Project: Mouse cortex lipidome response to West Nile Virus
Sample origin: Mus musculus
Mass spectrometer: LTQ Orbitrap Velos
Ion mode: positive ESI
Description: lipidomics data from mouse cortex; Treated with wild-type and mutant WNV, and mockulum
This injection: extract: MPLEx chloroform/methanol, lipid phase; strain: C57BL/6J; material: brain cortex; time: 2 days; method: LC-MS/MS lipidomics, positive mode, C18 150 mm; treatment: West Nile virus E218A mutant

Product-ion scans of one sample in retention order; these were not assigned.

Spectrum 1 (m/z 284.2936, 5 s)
266.2597[100]
267.2372[87]
248.2414[46]
249.2095[26]
239.1283[12]
252.2510[6]
247.2523[5]
184.1456[5]
185.2024[5]
265.3122[4]
136.1642[4]
223.0901[4]
114.0886[4]
126.1678[3]
116.1159[3]
227.2155[3]
200.0595[3]
214.1045[3]
178.2041[3]
171.1158[3]
151.1786[3]
213.2245[2]
242.2142[2]
153.0888[2]
138.1424[2]
241.2405[2]
268.1418[2]
140.1790[2]
157.0991[2]
228.2394[2]
124.1010[2]
111.0895[2]
164.1852[2]

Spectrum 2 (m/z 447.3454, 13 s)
289.1515[100]
141.0690[56]
431.2102[45]
307.0937[40]
99.1237[11]
148.9348[10]
430.0482[9]
429.1119[7]
287.6873[5]
402.9314[4]
403.7282[3]
388.6909[3]

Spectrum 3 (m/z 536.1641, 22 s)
299.0610[100]
281.0504[67]
149.0445[52]
415.0354[43]
344.9757[22]
167.0550[17]
359.0275[15]
221.0835[10]
223.0628[10]
341.0172[9]
239.0940[5]
225.0434[4]
326.9666[2]
297.0821[2]

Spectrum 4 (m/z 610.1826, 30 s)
355.0690[100]
285.0091[33]
221.0836[26]
299.0609[18]
149.0444[16]
239.0939[15]
281.0502[11]
400.9850[10]
418.9941[8]
415.0373[7]
425.3239[7]
344.9767[4]
167.0545[4]
373.0788[3]

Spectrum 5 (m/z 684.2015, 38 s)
359.0278[100]
341.0166[62]
355.0692[59]
221.0838[40]
149.0444[35]
225.0425[33]
429.0872[32]
285.0097[24]
239.0949[19]
299.0617[15]
281.0508[10]
418.9963[9]
400.9867[8]
471.1169[7]
371.8901[6]
365.4133[6]
548.4237[6]
126.8364[5]
179.8742[5]
303.2875[5]
192.0730[5]

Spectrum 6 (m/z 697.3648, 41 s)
323.3604[100]
680.4815[89]
679.1452[64]
339.9976[34]
599.7913[32]
512.5157[19]
633.6146[16]
496.3009[13]
652.3309[13]
554.9982[12]
610.7179[12]
638.9536[11]
687.7104[11]
511.7194[10]
621.5616[10]
608.9132[10]
611.7680[10]
608.0231[9]
639.8306[9]
607.3119[8]
343.2199[8]
305.3614[8]
558.0491[7]
497.5038[7]
655.6132[7]
620.7774[7]
514.9833[7]
577.7007[6]
596.9365[6]
637.6515[6]
634.8004[6]
609.8011[5]
563.7024[5]
636.7394[5]
385.4481[4]
661.0625[4]

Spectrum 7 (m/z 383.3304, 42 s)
365.2425[100]
247.2226[75]
366.0361[37]
257.1519[34]
337.6635[27]
338.8877[26]
324.7711[21]
175.0659[21]
163.2119[20]
239.2190[20]
347.1678[18]
298.7512[17]
355.2260[16]
287.2572[14]
135.1542[13]
322.7914[13]
266.9663[12]
253.3133[10]
191.1594[10]
111.1316[10]
225.1379[10]
95.1251[9]
348.0659[9]
255.1655[9]
313.2714[9]
137.0451[8]
133.0387[8]
171.0446[7]
359.7517[7]
219.0031[7]
108.9489[7]
301.2128[7]
185.1069[7]
146.8640[7]
123.0344[7]
342.9865[7]

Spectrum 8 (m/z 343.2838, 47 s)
243.0892[100]
231.1683[99]
298.1736[83]
324.9108[78]
119.0538[49]
240.2579[40]
326.0451[31]
301.7909[23]
222.9212[22]
301.0630[18]
259.1810[14]
271.0045[12]
207.0483[11]
241.2372[9]
225.1184[9]
111.1444[9]
227.2140[9]
313.1828[8]
298.9748[8]
163.2109[8]
266.1868[8]
279.2209[7]
284.8219[7]
261.9954[7]
327.1931[7]
251.1273[6]
208.1188[6]
201.2186[6]
230.0186[5]
200.1609[5]
159.0641[4]
217.0985[4]
244.1031[4]
128.9802[3]
308.1561[3]
282.8385[3]

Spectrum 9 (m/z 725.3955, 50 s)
708.2213[100]
351.4240[95]
540.3126[52]
707.0215[50]
680.4163[40]
639.3673[25]
638.5256[25]
627.5574[22]
662.1023[19]
340.1110[17]
666.3116[16]
626.9060[16]
681.4011[16]
605.6073[13]
667.5138[12]
619.8746[11]
665.6938[11]
682.3112[11]
541.5681[10]
251.1545[10]
526.4756[9]
629.8206[9]
527.4069[8]
698.7538[8]
463.4110[7]
580.5067[7]
662.7781[6]
663.3875[6]
690.1871[6]
688.6349[6]
606.7892[6]
604.4755[6]
658.9275[6]
652.2007[5]
578.9331[5]
644.8394[5]

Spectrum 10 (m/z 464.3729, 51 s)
447.0976[100]
419.2688[85]
446.0281[18]
171.0792[16]
422.7854[10]
401.1339[9]
447.7923[8]
383.2696[6]
196.9496[6]
321.8681[4]
328.9015[4]
420.2078[4]
344.0150[3]
384.9471[3]
131.1138[3]
402.0634[3]
378.7180[3]
215.1479[3]
167.0164[3]
406.7570[2]
309.9719[2]
351.4358[2]
245.0818[2]

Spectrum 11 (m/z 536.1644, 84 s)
299.0611[100]
281.0505[63]
149.0446[55]
415.0359[33]
344.9756[23]
167.0553[17]
359.0277[13]
221.0839[11]
223.0630[7]
341.0168[7]
239.0945[5]
326.9630[4]
225.0435[4]
355.0708[2]

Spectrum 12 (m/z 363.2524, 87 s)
247.0638[100]
99.1126[26]
149.0389[22]
265.0774[18]
344.8350[12]
345.8139[4]
318.9164[3]
278.8914[2]

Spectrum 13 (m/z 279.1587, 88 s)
204.9943[100]
261.1249[28]
149.0670[13]
262.2236[8]
166.9731[8]
243.1864[5]
234.1847[4]
251.0868[3]
223.1166[3]
235.1068[3]
151.1100[2]

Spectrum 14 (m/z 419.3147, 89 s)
275.0816[100]
127.0549[54]
293.1826[39]
401.0656[15]
149.0481[14]
85.0919[14]
374.7412[8]
401.9114[5]
265.1479[4]
373.7650[4]
358.9672[4]
261.1375[3]
166.9561[3]
111.0773[2]
334.9763[2]
333.9742[2]
345.0707[2]

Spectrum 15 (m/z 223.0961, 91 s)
177.0717[100]
205.1575[34]
206.9936[20]
178.9090[7]
165.0458[5]
187.1902[5]
161.0809[5]
147.1920[4]
139.0912[3]
182.1080[3]
177.9630[3]

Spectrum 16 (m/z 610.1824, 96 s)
355.0692[100]
285.0091[32]
221.0836[32]
299.0608[25]
149.0446[23]
281.0502[16]
239.0944[15]
400.9828[10]
415.0368[9]
418.9953[8]
167.0554[7]
344.9768[5]
425.3233[4]
225.0427[3]
359.0266[3]
128.9540[2]

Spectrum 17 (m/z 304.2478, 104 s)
287.2332[100]
286.2353[42]
245.7604[35]
258.8297[24]
241.1768[24]
260.1369[16]
260.9320[15]
218.7958[14]
165.0344[12]
269.2833[10]
149.9955[9]
185.2318[8]
108.0128[7]
262.8515[6]
277.2684[5]
129.1288[4]

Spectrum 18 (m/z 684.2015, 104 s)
359.0276[100]
355.0688[50]
341.0165[37]
221.0841[29]
429.0877[23]
149.0443[22]
285.0080[21]
225.0426[20]
299.0612[19]
239.0930[14]
400.9861[11]
281.0509[10]
418.9974[6]
167.0556[6]
223.0623[5]
178.8025[4]
453.0544[4]
173.1931[4]
240.2209[4]
418.2869[4]
384.3557[4]
127.9580[4]
128.9698[4]
276.2086[4]

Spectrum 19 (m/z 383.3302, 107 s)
365.1306[100]
247.3123[35]
365.9501[27]
271.2663[17]
320.9144[12]
157.1053[12]
342.1160[10]
339.2520[10]
173.0357[9]
213.1337[7]
337.0608[7]
309.3689[7]
230.1720[7]
298.8864[7]
247.9883[6]
177.1714[6]
257.2941[6]
225.1311[6]
311.2202[6]
354.3230[6]
283.7404[5]
284.7549[5]
124.1485[5]
263.1432[5]
183.1634[4]
159.0428[4]
269.8937[4]
197.2208[4]
301.2742[4]
135.1047[4]
267.3162[3]
296.9391[3]
343.1288[3]
356.8695[3]
272.0399[3]
355.7633[3]

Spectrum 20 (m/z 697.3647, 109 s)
323.3471[100]
679.8676[51]
680.5665[32]
339.9965[24]
599.3964[23]
512.5052[21]
648.8510[21]
653.3232[19]
678.8177[17]
600.2236[12]
527.3041[11]
609.3691[11]
614.4893[11]
511.3244[10]
657.5533[10]
660.7334[9]
612.5701[8]
658.9266[7]
638.8338[7]
395.1012[6]
366.4401[6]
651.5622[6]
615.3826[5]
610.8232[5]
583.0861[5]
639.5555[4]
313.2267[4]
677.5855[4]
342.0404[4]
253.2769[4]
482.2498[4]
572.9999[3]
633.7924[3]
577.6326[3]
588.7635[3]
574.9229[3]

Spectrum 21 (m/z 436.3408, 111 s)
98.9839[100]
210.9500[29]
212.9455[17]
128.9533[8]
211.9518[8]
123.0406[7]
209.1241[7]
349.0206[7]
125.9731[7]
164.9260[6]
153.8896[5]
350.8932[5]

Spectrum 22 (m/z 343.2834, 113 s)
231.1149[100]
243.1691[65]
119.0552[52]
298.9946[51]
324.7908[28]
326.3299[24]
280.3210[23]
297.9601[17]
269.1834[13]
203.0243[12]
240.3051[11]
213.1959[10]
207.0443[10]
283.1293[9]
244.0876[8]
311.2189[8]
284.9382[7]
307.1262[6]
281.2177[6]
267.1443[6]
299.8654[6]
260.9162[6]
302.8614[5]
263.1815[5]
256.9969[4]
287.2501[4]
284.1758[4]
101.0792[4]
142.9580[3]
255.1227[3]
296.7235[3]
199.2245[2]
256.0705[2]
273.3361[2]

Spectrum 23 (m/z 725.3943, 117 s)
540.4539[100]
708.3652[85]
351.4367[75]
680.7128[38]
681.9475[38]
694.4086[32]
627.8018[32]
702.8097[27]
638.4639[25]
664.9937[24]
640.9091[24]
706.6788[21]
340.0200[20]
503.9186[19]
639.5797[19]
662.3926[15]
679.7314[15]
637.6343[15]
707.4308[14]
468.4383[13]
625.6102[13]
652.4294[13]
667.2561[13]
458.4352[12]
224.0563[12]
696.4025[12]
594.1497[12]
539.6092[11]
649.8550[11]
524.5180[10]
572.6058[10]
483.9931[10]
219.1200[10]
598.4395[10]
451.4189[9]
312.0445[8]

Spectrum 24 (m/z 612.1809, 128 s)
357.1690[100]
355.0429[82]
356.1140[39]
579.2581[11]
427.3892[9]
595.2728[8]
526.9496[7]
593.7702[5]
594.5705[5]
283.0723[5]
221.1895[5]
372.1395[5]
373.1166[3]
568.9573[3]
281.0395[3]
425.4291[3]
550.1291[2]
223.0077[2]
455.4608[2]
530.6598[2]
341.1323[2]
284.9927[2]

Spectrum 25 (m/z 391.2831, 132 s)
279.1698[100]
148.9806[94]
113.1031[36]
261.0690[24]
166.9818[17]
71.1056[11]
260.1102[3]

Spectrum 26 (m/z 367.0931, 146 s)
309.0798[100]
349.2786[50]
340.0979[34]
321.8626[15]
175.1158[12]
233.2711[7]
332.4069[6]
323.0137[5]
267.1570[5]
227.1211[4]
306.8534[4]
297.2616[4]
191.1757[4]
350.1403[4]
330.9852[3]
131.0685[3]
303.3449[3]
163.1425[3]
295.1615[3]
341.0550[3]
237.2093[2]
251.0640[2]
165.0142[2]
161.2042[2]
269.1982[2]
280.1082[2]
282.1540[2]
187.1338[2]
225.1831[2]

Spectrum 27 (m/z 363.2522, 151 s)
247.0893[100]
99.0524[25]
265.1183[22]
149.0070[18]
344.9478[14]
346.1039[4]
246.1409[3]
318.8326[3]
273.9045[3]

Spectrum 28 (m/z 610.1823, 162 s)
285.0086[100]
355.0687[64]
221.0836[45]
149.0444[42]
299.0609[40]
281.0505[31]
239.0941[24]
167.0549[17]
418.9939[16]
400.9842[16]
344.9760[12]
225.0416[7]
268.9751[6]
200.9312[5]
266.9977[5]
415.0435[4]
404.4266[4]
402.9622[3]
164.9189[3]
103.0288[3]
233.8152[3]
218.8910[3]
516.1723[3]
430.8706[3]
311.8025[3]

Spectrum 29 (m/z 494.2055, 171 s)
449.2007[100]
476.3167[39]
477.3433[14]
431.2809[11]
448.3603[9]
436.2442[8]
475.6628[8]
338.2920[7]
430.3142[6]
413.2716[5]
485.9355[5]
393.0198[5]
250.7722[4]
434.3307[4]
307.1820[4]
313.2745[4]
421.1926[4]
459.4041[3]
137.1032[3]
403.3701[3]
260.1496[3]
287.2322[3]
216.8502[3]
323.2308[3]
184.0541[3]
450.1729[3]
361.2447[3]
462.2950[3]
306.1072[2]
369.3075[2]
290.2200[2]
417.1920[2]
243.0786[2]
277.1977[2]
325.0500[2]
216.0608[2]

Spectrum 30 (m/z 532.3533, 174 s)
375.1708[100]
431.2334[86]
487.2959[30]
532.3539[5]
319.1088[4]

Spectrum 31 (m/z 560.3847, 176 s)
543.3899[100]
515.2573[84]
292.0616[42]
542.2279[40]
497.3322[33]
291.0516[24]
525.3992[19]
551.8229[14]
479.2722[12]
506.0256[11]
524.2321[9]
429.3054[8]
528.2009[6]
409.2917[6]
414.4432[5]
383.2294[5]
544.2880[5]
435.3348[5]
548.8048[5]
485.2127[5]
317.0996[5]
406.4060[5]
420.2619[5]
323.1323[4]
433.1008[4]
478.5561[4]
365.3582[4]
287.3163[4]
313.2431[4]
499.4666[4]
498.2320[3]
442.3443[3]
235.0889[3]
293.0816[3]
371.2752[3]
191.1062[3]

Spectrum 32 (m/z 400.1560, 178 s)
355.1295[100]
382.2178[76]
383.2211[58]
131.9648[42]
327.2494[21]
299.2345[20]
337.2509[19]
308.0586[17]
381.2887[17]
300.0761[16]
256.2806[14]
247.1899[14]
177.1111[12]
185.1156[11]
172.9985[11]
316.2745[10]
273.2581[10]
354.2680[10]
163.0432[10]
297.0816[10]
285.0313[9]
235.1546[9]
310.3356[9]
226.8295[9]
199.0636[8]
294.2038[8]
137.8346[8]
249.9093[7]
339.3855[7]
222.2327[7]
133.0045[7]
229.0251[7]
260.0034[6]
207.1381[6]
135.0577[6]
237.2424[6]

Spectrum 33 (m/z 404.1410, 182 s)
386.3954[100]
359.2982[38]
387.3003[23]
268.2436[19]
241.1516[15]
376.0533[15]
279.1021[14]
336.8336[14]
227.2033[14]
342.0989[14]
323.1219[12]
358.2795[12]
341.2021[12]
368.3664[11]
360.7279[11]
348.1677[10]
137.0720[7]
268.8771[7]
343.0414[7]
298.3419[7]
249.2442[7]
132.1420[6]
332.1072[6]
138.0784[6]
372.1944[6]
205.0893[6]
250.1243[6]
187.0381[6]
127.0848[6]
216.1084[5]
224.7475[5]
307.2583[5]
401.1326[5]
171.2091[5]
255.9691[5]
165.1388[5]

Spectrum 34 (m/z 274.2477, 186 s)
142.0697[100]
139.0573[71]
196.1116[34]
219.0573[13]
105.0700[10]
201.0448[9]
184.1300[7]
193.1227[7]
239.1232[6]
122.1510[6]
108.0907[5]
199.1983[5]
246.2202[5]
135.1341[4]

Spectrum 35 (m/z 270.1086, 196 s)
136.0615[100]
137.0649[32]
270.1091[20]
138.0676[11]
138.0640[10]

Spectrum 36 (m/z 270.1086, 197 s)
135.9836[100]
137.0066[62]
137.9865[16]
252.1843[2]

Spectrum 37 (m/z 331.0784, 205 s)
252.9801[100]
271.1365[61]
313.1827[56]
255.1836[51]
166.9907[28]
298.1005[21]
248.9947[20]
239.1712[18]
314.2348[16]
203.1416[15]
268.2653[15]
287.2561[13]
312.1234[12]
247.7833[12]
185.1486[10]
219.8113[10]
144.9355[10]
272.2727[10]
257.1517[8]
224.1325[7]
242.2089[7]
303.1258[7]
296.3239[6]
294.3604[6]
189.1091[6]
299.3118[6]
226.1004[6]
282.2324[4]
286.2499[4]
295.2658[4]
235.0795[4]
243.0128[4]
183.1680[4]
172.1574[3]
241.0904[3]
190.8767[3]

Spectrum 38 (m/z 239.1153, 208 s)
133.0855[100]
221.0918[24]
208.0595[19]
180.0654[12]
196.9853[10]
177.1125[10]
195.1227[6]
95.0860[6]
125.0147[5]
126.0176[4]
178.9657[4]
98.1047[4]
201.7751[4]

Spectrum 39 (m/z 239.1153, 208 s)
132.9835[100]
221.0428[42]
177.0469[35]
89.0865[24]
151.0643[10]
195.1749[9]
221.9022[6]
163.0708[6]
203.2032[6]
208.1078[6]
167.0610[4]
193.1481[4]
137.0560[3]
139.1333[3]
179.0921[3]

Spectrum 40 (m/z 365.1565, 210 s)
365.1564[100]
196.8672[30]
160.9008[8]
222.0865[8]
212.8424[6]
191.0393[6]
140.1044[4]
323.6693[3]
149.8577[3]
92.0424[3]
253.7296[3]
230.2284[3]
177.9285[3]
